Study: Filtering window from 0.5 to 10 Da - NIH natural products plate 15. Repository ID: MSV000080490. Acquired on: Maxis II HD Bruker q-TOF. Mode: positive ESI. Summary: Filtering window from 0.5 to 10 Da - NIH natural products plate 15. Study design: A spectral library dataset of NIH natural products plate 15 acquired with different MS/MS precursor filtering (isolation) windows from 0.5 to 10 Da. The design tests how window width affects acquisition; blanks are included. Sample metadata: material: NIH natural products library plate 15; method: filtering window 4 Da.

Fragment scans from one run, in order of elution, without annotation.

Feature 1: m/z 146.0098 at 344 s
{"ions": [[146.0070, 221], [144.1355, 219], [134.9264, 208], [132.0211, 198], [125.0126, 531], [123.9933, 508], [122.0192, 779], [121.9684, 192], [116.0044, 999], [104.0088, 458]]}

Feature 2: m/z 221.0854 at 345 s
{"ions": [[206.0579, 576], [193.0867, 778], [191.0690, 176], [191.0342, 351], [190.0628, 999], [178.0629, 169], [163.0388, 137], [162.0694, 202], [149.0592, 100], [147.0446, 128]]}

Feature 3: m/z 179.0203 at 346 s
{"ions": [[177.0555, 39], [166.0405, 30], [163.0395, 155], [162.0663, 28], [147.0415, 28], [119.0510, 78], [102.9994, 39], [102.0055, 48], [101.0033, 999], [97.9923, 43]]}

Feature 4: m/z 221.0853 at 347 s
{"ions": [[207.0621, 145], [206.0576, 691], [193.0862, 979], [191.0676, 338], [191.0336, 342], [190.0623, 999], [178.0594, 194], [177.1263, 160], [163.0386, 162], [162.0688, 149]]}

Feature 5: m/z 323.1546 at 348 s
{"ions": [[274.1146, 90], [273.1114, 522], [246.9293, 123], [245.1155, 220], [189.0923, 107], [165.0547, 130], [153.0543, 264], [139.0757, 999], [135.0413, 128], [125.0604, 176]]}

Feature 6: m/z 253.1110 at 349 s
{"ions": [[235.1678, 85], [234.1568, 65], [233.1517, 75], [215.1445, 44], [212.0989, 130], [211.0975, 999], [196.0716, 170], [173.1317, 80], [135.1173, 65], [121.1008, 103]]}

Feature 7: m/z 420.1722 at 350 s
{"ions": [[389.1448, 94], [388.1393, 501], [356.1121, 266], [242.1026, 673], [225.0948, 119], [224.0923, 924], [223.0608, 102], [210.0768, 591], [193.0683, 105], [192.0656, 999]]}

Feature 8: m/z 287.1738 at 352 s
{"ions": [[259.1743, 117], [256.1448, 163], [255.1424, 999], [241.1627, 339], [237.1325, 178], [228.1528, 96], [227.1473, 649], [209.1366, 346], [169.1054, 274], [141.1105, 70]]}

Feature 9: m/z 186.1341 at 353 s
{"ions": [[186.1321, 149], [181.1241, 143], [164.1173, 94], [163.1153, 999], [146.1054, 78], [145.1048, 571], [127.0939, 338], [109.1026, 66], [99.0633, 75], [75.0259, 61]]}

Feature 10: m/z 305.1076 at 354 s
{"ions": [[281.0483, 13], [205.0413, 14], [204.0381, 115], [203.0698, 23], [203.0342, 999], [152.0711, 12], [147.0430, 15]]}

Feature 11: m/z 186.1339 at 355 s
{"ions": [[186.1318, 150], [181.1238, 104], [164.1164, 116], [163.1151, 999], [146.1031, 72], [145.1034, 656], [128.0966, 79], [127.0942, 378], [75.0270, 118], [61.0109, 85]]}

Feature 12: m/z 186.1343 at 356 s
{"ions": [[181.1247, 64], [164.1158, 138], [163.1153, 999], [146.1058, 93], [145.1042, 754], [127.0940, 529], [99.0637, 80], [89.0437, 84], [75.0251, 85], [61.0122, 92]]}

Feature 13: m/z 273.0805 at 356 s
{"ions": [[257.0691, 16], [256.0688, 168], [255.0658, 999], [245.0811, 18], [227.0705, 34], [213.0546, 18], [123.0447, 14], [121.0283, 14]]}

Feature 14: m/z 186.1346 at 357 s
{"ions": [[186.1340, 110], [181.1259, 105], [174.0275, 119], [163.1150, 999], [146.1066, 115], [145.1042, 620], [128.0934, 118], [127.0942, 514], [99.0634, 87], [75.0271, 85]]}

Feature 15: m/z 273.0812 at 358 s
{"ions": [[257.0710, 19], [256.0693, 186], [255.0663, 999], [245.0813, 24], [227.0708, 24], [213.0552, 15], [121.0287, 11]]}

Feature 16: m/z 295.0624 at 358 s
{"ions": [[293.1722, 853], [293.1304, 812], [277.0510, 999], [267.1498, 916], [255.1014, 739], [251.1085, 588], [235.0939, 781], [120.0818, 947], [101.0597, 687], [79.0218, 989]]}

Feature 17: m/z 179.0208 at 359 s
{"ions": [[177.0518, 23], [163.0800, 21], [163.0381, 72], [162.9721, 45], [158.0518, 29], [119.0510, 114], [116.0014, 22], [102.9997, 62], [102.0046, 19], [101.0031, 999]]}

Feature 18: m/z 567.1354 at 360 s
{"ions": [[313.0929, 39], [313.0655, 134], [296.0627, 228], [295.0577, 999], [287.1295, 35], [211.0742, 34], [170.9550, 128], [163.0330, 47], [152.9468, 167], [150.9481, 30]]}

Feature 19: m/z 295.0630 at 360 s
{"ions": [[272.9840, 211], [257.2415, 206], [234.9893, 206], [219.1031, 999], [218.9766, 182], [214.9809, 230], [203.0755, 176], [191.0479, 178], [101.0029, 262], [79.0288, 252]]}

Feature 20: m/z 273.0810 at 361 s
{"ions": [[257.0715, 35], [256.0698, 202], [255.0654, 999], [245.0860, 17], [227.0710, 22], [194.9891, 10], [79.0205, 15]]}

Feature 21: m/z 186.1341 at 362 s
{"ions": [[186.1323, 173], [181.1264, 131], [164.1149, 136], [163.1145, 999], [146.1064, 90], [145.1043, 642], [128.0940, 77], [127.0933, 517], [99.0611, 68], [75.0257, 83]]}

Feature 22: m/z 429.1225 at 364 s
{"ions": [[427.1394, 921], [352.1418, 904], [351.1151, 782], [325.6525, 999], [289.0136, 721], [273.0079, 921], [249.1022, 956], [126.0688, 669], [104.0786, 652], [79.0231, 669]]}

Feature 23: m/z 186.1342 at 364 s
{"ions": [[186.1329, 150], [181.1258, 92], [164.1156, 152], [163.1156, 999], [145.1046, 718], [127.0945, 500], [99.0627, 78], [89.0411, 66], [79.0218, 79], [75.0269, 126]]}

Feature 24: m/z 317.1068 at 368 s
{"ions": [[315.1758, 57], [298.0705, 71], [233.0446, 185], [231.0296, 230], [162.9757, 84], [156.0384, 88], [155.0338, 999], [134.0596, 97], [106.0365, 60], [105.0334, 504]]}

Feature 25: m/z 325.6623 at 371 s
{"ions": [[285.2737, 579], [267.2681, 398], [248.9245, 410], [247.9379, 522], [246.9316, 999], [219.0680, 393], [162.9706, 467], [145.0484, 379], [123.0463, 436], [123.0423, 315]]}

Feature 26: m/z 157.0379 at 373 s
{"ions": [[146.0093, 56], [128.9487, 21], [125.0096, 49], [117.0074, 18], [116.9805, 29], [116.0050, 138], [106.9948, 52], [81.0181, 29], [80.0233, 60], [79.0213, 999]]}

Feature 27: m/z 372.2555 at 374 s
{"ions": [[273.0742, 118], [255.1712, 133], [232.9588, 96], [232.1750, 107], [231.1711, 999], [185.1618, 52], [163.0417, 44], [118.0862, 47], [114.0913, 239], [86.0970, 656]]}

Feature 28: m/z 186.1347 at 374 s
{"ions": [[186.1310, 133], [181.1242, 69], [164.1173, 126], [163.1159, 999], [146.1066, 119], [145.1042, 707], [128.0975, 65], [127.0941, 366], [99.0617, 67], [79.0214, 80]]}

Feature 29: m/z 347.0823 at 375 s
{"ions": [[333.0564, 181], [332.0528, 999], [331.0449, 464], [317.0313, 150], [315.0444, 68], [314.0413, 374], [297.0381, 163], [289.0334, 114], [286.0437, 52], [169.0140, 45]]}

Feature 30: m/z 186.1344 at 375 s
{"ions": [[181.1266, 93], [164.1165, 136], [163.1149, 999], [146.1082, 60], [145.1040, 607], [128.0972, 51], [127.0934, 323], [79.0215, 63], [75.0262, 85], [61.0115, 47]]}

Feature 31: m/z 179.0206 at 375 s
{"ions": [[163.0390, 29], [162.9757, 24], [158.0529, 32], [157.0151, 20], [119.0493, 133], [102.9986, 30], [102.0058, 45], [101.0032, 999], [91.0548, 27], [79.0201, 19]]}

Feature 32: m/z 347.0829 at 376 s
{"ions": [[333.0572, 188], [332.0519, 999], [331.0455, 360], [317.0286, 138], [315.0470, 92], [314.0424, 387], [297.0390, 174], [289.0342, 149]]}

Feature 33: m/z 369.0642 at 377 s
{"ions": [[367.2076, 543], [367.1743, 502], [303.1181, 571], [292.1192, 989], [287.2034, 506], [247.1143, 437], [232.9882, 446], [232.9519, 695], [177.0555, 999], [176.0846, 557]]}

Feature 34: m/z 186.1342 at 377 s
{"ions": [[186.1304, 149], [181.1268, 135], [164.1167, 149], [163.1154, 999], [146.1066, 112], [145.1044, 696], [127.0934, 383], [89.0419, 93], [79.0212, 76], [75.0271, 77]]}

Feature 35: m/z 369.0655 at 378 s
{"ions": [[367.2089, 383], [347.0417, 548], [293.1761, 261], [291.1601, 366], [245.0773, 327], [228.0749, 269], [227.0705, 999], [203.0712, 256], [200.0963, 302], [95.0859, 248]]}

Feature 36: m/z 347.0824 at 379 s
{"ions": [[333.0534, 214], [332.0520, 999], [331.0441, 440], [317.0311, 158], [315.0449, 68], [314.0413, 487], [297.0402, 167], [289.0350, 118], [267.0647, 80], [227.0704, 88]]}

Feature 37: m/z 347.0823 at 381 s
{"ions": [[333.0534, 180], [332.0522, 999], [331.0428, 301], [317.0353, 90], [315.0450, 77], [314.0425, 367], [298.0462, 43], [297.0377, 111], [289.0310, 90]]}

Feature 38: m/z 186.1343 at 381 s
{"ions": [[186.1326, 166], [181.1247, 139], [164.1172, 114], [163.1150, 999], [146.1058, 153], [145.1046, 794], [127.0942, 456], [89.0421, 95], [75.0259, 102], [61.0103, 78]]}

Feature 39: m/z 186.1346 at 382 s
{"ions": [[186.1324, 126], [181.1258, 114], [164.1166, 155], [163.1148, 999], [145.1045, 798], [128.0972, 73], [127.0941, 442], [99.0629, 75], [79.0223, 83], [75.0256, 121]]}

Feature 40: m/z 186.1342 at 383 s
{"ions": [[186.1308, 174], [181.1263, 98], [164.1161, 131], [163.1145, 999], [146.1068, 139], [145.1044, 677], [128.0952, 58], [127.0942, 472], [99.0619, 72], [75.0258, 66]]}

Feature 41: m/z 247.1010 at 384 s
{"ions": [[245.0799, 70], [190.0567, 125], [189.0550, 999], [188.9208, 15], [186.9989, 28], [186.9284, 95], [168.9167, 91], [159.0438, 14], [152.9450, 16], [131.0465, 22]]}

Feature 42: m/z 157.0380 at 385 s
{"ions": [[147.0036, 35], [146.0047, 83], [125.0113, 77], [117.0028, 24], [116.0051, 207], [106.9941, 74], [81.0201, 66], [80.0237, 38], [79.0214, 999], [78.9899, 22]]}

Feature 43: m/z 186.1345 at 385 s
{"ions": [[186.1311, 131], [181.1264, 112], [164.1172, 177], [163.1151, 999], [146.1046, 77], [145.1037, 820], [127.0937, 428], [99.0630, 113], [79.0209, 81], [61.0111, 99]]}

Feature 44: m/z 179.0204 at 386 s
{"ions": [[177.0509, 19], [163.0710, 27], [163.0389, 112], [158.0507, 47], [157.9748, 19], [119.0878, 30], [119.0499, 104], [102.9991, 53], [101.0029, 999], [84.9615, 33]]}

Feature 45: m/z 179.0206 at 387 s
{"ions": [[163.0389, 106], [162.9760, 38], [149.0448, 23], [119.0512, 91], [119.0152, 22], [103.0000, 45], [102.0042, 56], [101.0027, 999], [91.0504, 21], [84.9604, 25]]}

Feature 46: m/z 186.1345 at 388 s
{"ions": [[186.1311, 137], [181.1260, 97], [164.1176, 168], [163.1151, 999], [146.1058, 70], [145.1040, 628], [128.0948, 76], [127.0937, 419], [99.0637, 85], [75.0260, 67]]}

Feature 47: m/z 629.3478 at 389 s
{"ions": [[305.2325, 241], [287.2208, 200], [269.2120, 303], [251.2016, 54], [242.2194, 135], [241.2164, 999], [223.2057, 122], [205.1952, 126], [123.1159, 62], [109.1016, 92]]}

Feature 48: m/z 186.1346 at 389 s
{"ions": [[181.1267, 122], [164.1170, 151], [163.1150, 999], [146.1071, 90], [145.1041, 719], [128.0965, 55], [127.0942, 468], [99.0643, 83], [75.0260, 72], [61.0104, 75]]}

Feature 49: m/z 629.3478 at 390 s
{"ions": [[305.2340, 223], [287.2229, 114], [270.2146, 56], [269.2108, 326], [242.2207, 142], [241.2162, 999], [223.2044, 146], [205.1978, 107], [123.1160, 59], [109.1018, 77]]}

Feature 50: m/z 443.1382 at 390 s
{"ions": [[349.1171, 37], [327.0850, 93], [310.0696, 81], [309.0720, 999], [254.0734, 44], [241.1075, 38], [225.0170, 77], [224.0067, 66], [157.0459, 105], [65.9050, 44]]}

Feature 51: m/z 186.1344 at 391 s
{"ions": [[186.1328, 129], [181.1241, 105], [164.1171, 128], [163.1149, 999], [146.1064, 84], [145.1046, 562], [127.0941, 419], [99.0615, 66], [79.0213, 57], [75.0271, 75]]}

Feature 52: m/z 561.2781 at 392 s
{"ions": [[416.2136, 224], [415.2112, 976], [398.2037, 253], [397.2001, 999], [380.1930, 64], [379.1907, 272], [361.1796, 111], [351.1955, 74], [257.1534, 246], [129.0551, 64]]}

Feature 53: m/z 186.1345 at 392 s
{"ions": [[186.1308, 142], [181.1264, 111], [164.1180, 134], [163.1146, 999], [146.1074, 76], [145.1046, 703], [127.0936, 427], [99.0610, 64], [75.0260, 99], [61.0107, 60]]}

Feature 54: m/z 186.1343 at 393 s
{"ions": [[186.1304, 155], [181.1268, 92], [164.1176, 101], [163.1149, 999], [146.1068, 108], [145.1038, 664], [128.0948, 60], [127.0936, 371], [99.0632, 82], [75.0271, 92]]}

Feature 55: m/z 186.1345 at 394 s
{"ions": [[186.1311, 175], [181.1253, 142], [164.1164, 151], [163.1155, 999], [146.1054, 92], [145.1047, 722], [128.0957, 57], [127.0937, 404], [99.0629, 64], [75.0258, 81]]}

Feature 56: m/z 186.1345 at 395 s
{"ions": [[186.1314, 155], [181.1261, 114], [164.1159, 127], [163.1149, 999], [146.1069, 104], [145.1043, 685], [127.0932, 382], [99.0635, 72], [75.0256, 93], [61.0121, 59]]}

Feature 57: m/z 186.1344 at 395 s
{"ions": [[186.1313, 169], [181.1257, 128], [164.1179, 111], [163.1151, 999], [146.1077, 73], [145.1043, 794], [127.0948, 433], [99.0622, 102], [93.0366, 48], [79.0218, 69]]}

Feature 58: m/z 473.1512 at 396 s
{"ions": [[357.0965, 206], [340.0855, 208], [339.0837, 999], [275.2106, 64], [257.0095, 60], [255.0247, 139], [254.0180, 277], [157.0518, 75], [147.0675, 61], [85.0287, 134]]}

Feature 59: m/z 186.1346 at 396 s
{"ions": [[186.1309, 136], [181.1237, 97], [164.1168, 142], [163.1150, 999], [146.1047, 59], [145.1046, 616], [127.0940, 435], [99.0627, 59], [75.0268, 88], [61.0116, 71]]}

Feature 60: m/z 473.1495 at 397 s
{"ions": [[357.1156, 52], [357.0875, 94], [340.0875, 210], [339.0842, 999], [255.0241, 199], [254.0174, 188], [238.9974, 81], [147.0684, 136], [129.0565, 213], [85.0298, 140]]}

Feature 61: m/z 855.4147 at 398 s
{"ions": [[385.2364, 200], [368.2299, 242], [367.2271, 999], [309.1173, 260], [273.0971, 342], [255.0867, 160], [147.0657, 352], [145.0502, 170], [129.0548, 204], [111.0435, 204]]}

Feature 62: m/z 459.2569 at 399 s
{"ions": [[280.1732, 161], [279.1705, 999], [233.1651, 127], [181.0862, 486], [163.0751, 420], [139.0755, 307], [132.1018, 78], [125.0598, 476], [121.0832, 75], [120.0809, 819]]}

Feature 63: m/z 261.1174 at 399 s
{"ions": [[244.1053, 33], [243.1019, 218], [201.0547, 25], [191.0621, 11], [190.0583, 126], [189.0550, 999], [187.0410, 16], [177.0552, 25], [159.0448, 15], [131.0495, 46]]}

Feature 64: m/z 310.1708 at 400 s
{"ions": [[279.1247, 34], [262.1154, 174], [261.1115, 999], [244.1101, 51], [243.1013, 327], [230.9563, 67], [190.0578, 86], [189.0554, 791], [170.9565, 37], [152.9444, 43]]}

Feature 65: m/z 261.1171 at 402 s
{"ions": [[243.1031, 180], [230.0562, 57], [201.0587, 45], [196.9548, 35], [190.0599, 109], [190.0355, 60], [189.0548, 999], [181.0893, 35], [131.0484, 34], [101.0059, 81]]}

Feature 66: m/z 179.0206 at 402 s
{"ions": [[163.0398, 104], [162.9726, 52], [158.0550, 34], [148.0036, 24], [147.0080, 23], [119.0485, 113], [116.0045, 32], [102.9994, 37], [102.0065, 59], [101.0031, 999]]}

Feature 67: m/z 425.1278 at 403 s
{"ions": [[365.1664, 108], [347.1814, 216], [313.1107, 164], [309.3442, 106], [309.0766, 999], [259.1017, 102], [225.0143, 288], [223.0603, 248], [201.1090, 112], [99.0449, 220]]}

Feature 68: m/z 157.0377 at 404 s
{"ions": [[146.0064, 105], [141.0511, 15], [137.0055, 25], [128.9499, 20], [125.0121, 35], [116.0059, 123], [113.9588, 24], [106.9920, 54], [81.0170, 51], [79.0216, 999]]}

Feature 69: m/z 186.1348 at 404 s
{"ions": [[181.1265, 99], [164.1169, 148], [163.1148, 999], [146.1060, 99], [145.1046, 583], [128.0951, 55], [127.0938, 471], [89.0415, 97], [79.0217, 55], [75.0262, 123]]}

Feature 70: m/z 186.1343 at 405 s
{"ions": [[186.1310, 184], [181.1256, 85], [164.1187, 125], [163.1148, 999], [146.1061, 118], [145.1040, 743], [128.0951, 75], [127.0942, 426], [89.0420, 71], [75.0249, 67]]}

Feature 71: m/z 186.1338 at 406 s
{"ions": [[181.1230, 105], [165.1109, 65], [164.1155, 128], [163.1148, 999], [146.1067, 97], [145.1037, 642], [128.0954, 69], [127.0941, 378], [107.0540, 81], [75.0276, 84]]}

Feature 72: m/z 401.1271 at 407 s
{"ions": [[382.2327, 16], [369.0946, 16], [331.0389, 17], [220.0866, 16], [219.0600, 105], [218.0552, 999], [217.0472, 46], [202.9906, 15], [169.0855, 20], [136.9733, 20]]}

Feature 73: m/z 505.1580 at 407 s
{"ions": [[352.0876, 290], [351.0847, 949], [337.1085, 243], [326.0783, 515], [325.1031, 300], [312.1015, 200], [311.0943, 313], [193.0494, 999], [177.0546, 275], [107.0500, 266]]}

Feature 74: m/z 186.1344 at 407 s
{"ions": [[164.1175, 177], [163.1148, 999], [146.1089, 198], [145.1045, 740], [127.0931, 489], [107.0507, 67], [89.0430, 81], [79.0216, 92], [75.0258, 109], [61.0115, 100]]}

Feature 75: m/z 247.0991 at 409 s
{"ions": [[245.1309, 75], [243.0911, 90], [228.9837, 115], [188.9248, 329], [186.9287, 639], [180.0443, 146], [170.9529, 78], [170.9146, 119], [168.9176, 999], [162.9698, 104]]}

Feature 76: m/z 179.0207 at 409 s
{"ions": [[177.0564, 20], [163.0372, 126], [162.9752, 19], [151.0764, 18], [119.0489, 101], [102.9978, 41], [102.0058, 39], [101.0029, 999], [91.0530, 23], [84.9611, 22]]}

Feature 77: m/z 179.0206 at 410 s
{"ions": [[177.0565, 34], [163.0398, 111], [162.9719, 31], [139.9622, 24], [119.0500, 73], [116.9992, 23], [116.0046, 25], [102.9997, 52], [102.0057, 41], [101.0031, 999]]}

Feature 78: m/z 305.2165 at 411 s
{"ions": [[288.2045, 220], [287.2008, 999], [270.1940, 64], [269.1896, 322], [241.1949, 64], [159.1165, 96], [149.0965, 107], [137.0963, 107], [123.0804, 101], [111.0807, 553]]}

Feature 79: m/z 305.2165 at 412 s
{"ions": [[288.2028, 206], [287.2007, 999], [270.1900, 76], [269.1893, 338], [241.1948, 86], [159.1161, 71], [149.0966, 99], [137.0966, 51], [123.0799, 89], [111.0803, 496]]}

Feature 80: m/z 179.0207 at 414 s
{"ions": [[163.0761, 19], [163.0402, 46], [162.9719, 31], [125.0156, 19], [119.0480, 117], [116.0051, 22], [102.9991, 46], [102.0064, 54], [101.0025, 999], [91.0537, 41]]}

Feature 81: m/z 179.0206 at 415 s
{"ions": [[163.0378, 56], [162.9746, 44], [146.0042, 15], [137.0630, 17], [119.0510, 69], [103.0000, 46], [102.0084, 51], [101.0028, 999], [91.0547, 22], [84.9609, 29]]}

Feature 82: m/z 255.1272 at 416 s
{"ions": [[224.0994, 49], [223.0967, 316], [195.1015, 27], [182.0895, 112], [181.0866, 999]]}

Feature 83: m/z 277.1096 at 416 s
{"ions": [[259.1490, 138], [259.0580, 915], [232.0662, 143], [231.0634, 999], [229.1282, 159], [223.0930, 141], [203.0672, 303], [201.1268, 311], [149.0256, 160], [99.9853, 134]]}

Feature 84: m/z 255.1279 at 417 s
{"ions": [[224.0996, 41], [223.0973, 349], [196.9544, 10], [195.1016, 27], [182.0896, 129], [181.0862, 999], [178.9471, 20]]}

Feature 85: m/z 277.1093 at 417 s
{"ions": [[266.9869, 346], [260.0652, 474], [259.0576, 999], [257.0176, 393], [229.1216, 568], [219.1148, 504], [173.1294, 367], [149.0265, 495], [134.9816, 440], [107.0514, 551]]}

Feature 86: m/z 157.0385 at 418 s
{"ions": [[147.0053, 23], [146.0069, 121], [127.0190, 23], [125.0097, 105], [117.0048, 44], [116.0053, 189], [106.9960, 30], [97.9964, 28], [81.0180, 25], [79.0219, 999]]}

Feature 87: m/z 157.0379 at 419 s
{"ions": [[147.0065, 43], [146.0061, 137], [137.0032, 33], [125.0119, 226], [116.0050, 210], [106.9958, 99], [97.0068, 32], [81.0163, 64], [80.0239, 59], [79.0214, 999]]}

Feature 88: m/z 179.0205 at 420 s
{"ions": [[177.0546, 44], [163.0381, 72], [134.9794, 26], [134.9569, 22], [119.0483, 92], [116.0039, 22], [102.9992, 64], [102.0030, 29], [101.0032, 999], [91.0546, 34]]}

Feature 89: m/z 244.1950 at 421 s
{"ions": [[227.1853, 156], [226.1812, 999], [208.1702, 116], [203.1032, 108], [180.1776, 65], [166.9656, 52], [164.9716, 47], [162.9719, 59], [107.0854, 43], [97.1040, 35]]}

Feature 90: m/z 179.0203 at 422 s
{"ions": [[177.0552, 30], [163.1131, 89], [163.0400, 72], [162.9719, 48], [139.0763, 25], [135.1163, 71], [119.0475, 84], [102.9999, 38], [101.0031, 999], [91.0635, 28]]}

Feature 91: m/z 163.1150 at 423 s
{"ions": [[163.1116, 999], [140.0513, 31], [139.9823, 61], [136.0872, 47], [135.0812, 604], [132.9809, 33], [108.0507, 72], [107.0857, 39], [107.0493, 693], [84.9592, 99]]}

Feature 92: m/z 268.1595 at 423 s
{"ions": [[238.1345, 21], [237.1327, 179], [236.1286, 828], [209.1378, 190], [208.1338, 999], [204.1013, 95], [177.1107, 46], [176.1071, 367], [148.0750, 35], [101.0599, 227]]}

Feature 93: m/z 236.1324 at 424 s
{"ions": [[209.1373, 172], [208.1340, 999], [189.0018, 41], [178.9456, 53], [177.1118, 57], [177.0582, 46], [176.1087, 478], [152.9437, 38], [101.0596, 436], [80.9531, 47]]}

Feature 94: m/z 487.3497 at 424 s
{"ions": [[487.3434, 999], [469.3341, 330], [451.3237, 166], [343.2257, 225], [290.1379, 145], [191.1481, 98], [153.0907, 103], [135.0811, 96], [127.1159, 104], [98.9843, 131]]}

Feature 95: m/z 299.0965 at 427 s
{"ions": [[299.0932, 999], [285.0723, 29], [284.0690, 155], [267.0618, 24], [266.0583, 112], [239.0670, 9], [238.0641, 53]]}

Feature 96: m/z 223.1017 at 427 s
{"ions": [[178.1234, 23], [167.0359, 49], [165.0547, 18], [151.0293, 43], [150.0290, 75], [149.0505, 36], [149.0231, 999], [137.9605, 17], [121.0663, 24], [119.0500, 27]]}

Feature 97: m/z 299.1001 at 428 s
{"ions": [[299.0962, 999], [285.0724, 38], [284.0697, 242], [267.0625, 26], [266.0589, 126], [239.0679, 8], [238.0640, 41]]}

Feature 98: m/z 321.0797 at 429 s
{"ions": [[307.0529, 198], [306.0926, 35], [306.0498, 999], [289.0658, 29], [180.9841, 53], [162.9741, 83]]}

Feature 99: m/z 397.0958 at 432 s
{"ions": [[374.0601, 93], [373.0542, 382], [355.0442, 883], [339.0156, 53], [321.0726, 999], [306.0601, 61], [258.0212, 91], [257.0167, 113], [201.1176, 63], [181.0873, 101]]}

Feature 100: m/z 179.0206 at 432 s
{"ions": [[163.0381, 97], [162.9766, 46], [134.9522, 20], [121.0627, 22], [119.0492, 119], [117.0063, 21], [103.0005, 63], [102.0050, 22], [101.0029, 999], [91.0539, 22]]}

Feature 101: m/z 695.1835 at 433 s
{"ions": [[465.2850, 25], [398.1326, 29], [397.0900, 133], [339.0801, 58], [337.1022, 28], [322.0795, 128], [321.1222, 58], [321.0720, 999], [306.0541, 25], [163.0381, 25]]}

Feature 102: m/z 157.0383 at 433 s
{"ions": [[146.0080, 136], [128.9520, 56], [125.0100, 79], [117.0036, 36], [116.0055, 144], [107.9508, 24], [106.9935, 32], [97.9943, 23], [81.0160, 70], [79.0213, 999]]}

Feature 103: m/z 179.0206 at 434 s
{"ions": [[163.0733, 19], [163.0378, 75], [162.9724, 21], [151.0742, 68], [134.9540, 20], [119.0496, 86], [102.9994, 75], [102.0061, 34], [101.0029, 999], [91.0518, 20]]}

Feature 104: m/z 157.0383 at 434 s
{"ions": [[147.0051, 43], [146.0052, 122], [141.0584, 39], [125.0119, 80], [116.0045, 202], [106.9921, 62], [81.0173, 43], [80.0383, 25], [80.0222, 71], [79.0216, 999]]}

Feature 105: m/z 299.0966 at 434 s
{"ions": [[299.0923, 999], [285.1053, 5], [285.0711, 25], [284.1157, 8], [284.0681, 153], [267.0618, 13], [266.0596, 76], [257.2463, 13], [238.0621, 19]]}

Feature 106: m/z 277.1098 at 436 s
{"ions": [[259.2099, 532], [255.0819, 596], [254.9379, 999], [246.0420, 618], [221.0446, 625], [213.9257, 740], [168.9906, 668], [156.9898, 776], [149.0232, 711], [120.0775, 640]]}

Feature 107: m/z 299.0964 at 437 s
{"ions": [[285.0694, 128], [284.1026, 84], [284.0692, 999], [267.0634, 109], [266.0581, 506], [257.2479, 167], [238.0636, 193], [191.1109, 83], [162.9744, 141], [123.0450, 117]]}

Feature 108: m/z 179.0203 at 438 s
{"ions": [[163.0412, 125], [162.9740, 51], [147.0055, 29], [139.9634, 19], [119.0503, 128], [103.0025, 38], [102.0066, 59], [101.0034, 999], [91.0527, 27], [75.8777, 15]]}

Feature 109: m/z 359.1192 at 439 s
{"ions": [[344.0858, 999], [343.0785, 395], [330.0763, 120], [329.0646, 334], [315.0892, 143], [291.1953, 264], [207.1369, 127], [163.1466, 137], [163.0759, 128], [151.0452, 145]]}

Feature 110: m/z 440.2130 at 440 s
{"ions": [[422.1941, 12], [370.1502, 22], [369.1531, 195], [368.1497, 999], [366.1418, 14], [313.0909, 21], [312.0861, 159]]}

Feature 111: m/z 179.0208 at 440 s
{"ions": [[177.0559, 22], [163.0380, 63], [139.9599, 33], [134.9556, 32], [125.0080, 22], [119.0484, 109], [102.9985, 39], [102.0066, 51], [101.0032, 999], [91.0534, 29]]}

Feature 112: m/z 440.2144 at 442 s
{"ions": [[438.1892, 40], [369.1534, 162], [368.1477, 999], [366.1401, 42], [313.1021, 40], [312.0875, 118], [301.0708, 51], [301.0057, 36], [255.0480, 41], [167.1375, 37]]}

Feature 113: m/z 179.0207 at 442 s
{"ions": [[163.0787, 24], [163.0400, 74], [162.9734, 45], [161.1347, 17], [119.0495, 112], [102.9981, 40], [102.0062, 25], [101.0034, 999], [91.0556, 20], [79.0224, 19]]}

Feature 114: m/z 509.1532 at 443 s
{"ions": [[483.1653, 51], [482.1427, 256], [481.1482, 999], [417.0545, 69], [311.0883, 54], [277.0693, 80], [172.0950, 45], [133.1031, 45], [133.0834, 46], [89.0599, 49]]}

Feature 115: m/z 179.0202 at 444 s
{"ions": [[177.0563, 38], [163.0392, 66], [162.9715, 73], [147.0077, 26], [139.9657, 27], [121.0661, 27], [119.0499, 117], [102.0065, 69], [101.0034, 999], [91.0542, 46]]}

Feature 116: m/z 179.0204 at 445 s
{"ions": [[177.0540, 36], [163.0397, 83], [162.9787, 25], [158.0493, 17], [147.0038, 18], [121.0633, 15], [119.0502, 113], [102.9981, 62], [102.0041, 47], [101.0034, 999]]}

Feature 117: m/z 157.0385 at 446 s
{"ions": [[147.0040, 29], [146.0038, 97], [137.0037, 46], [125.0101, 76], [116.9785, 50], [116.0056, 176], [106.9913, 87], [81.0215, 33], [80.0232, 89], [79.0212, 999]]}

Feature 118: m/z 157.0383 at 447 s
{"ions": [[146.0079, 104], [131.0886, 28], [125.0097, 94], [116.9757, 61], [116.0053, 194], [113.9611, 28], [106.9977, 46], [81.0190, 89], [80.0236, 74], [79.0215, 999]]}
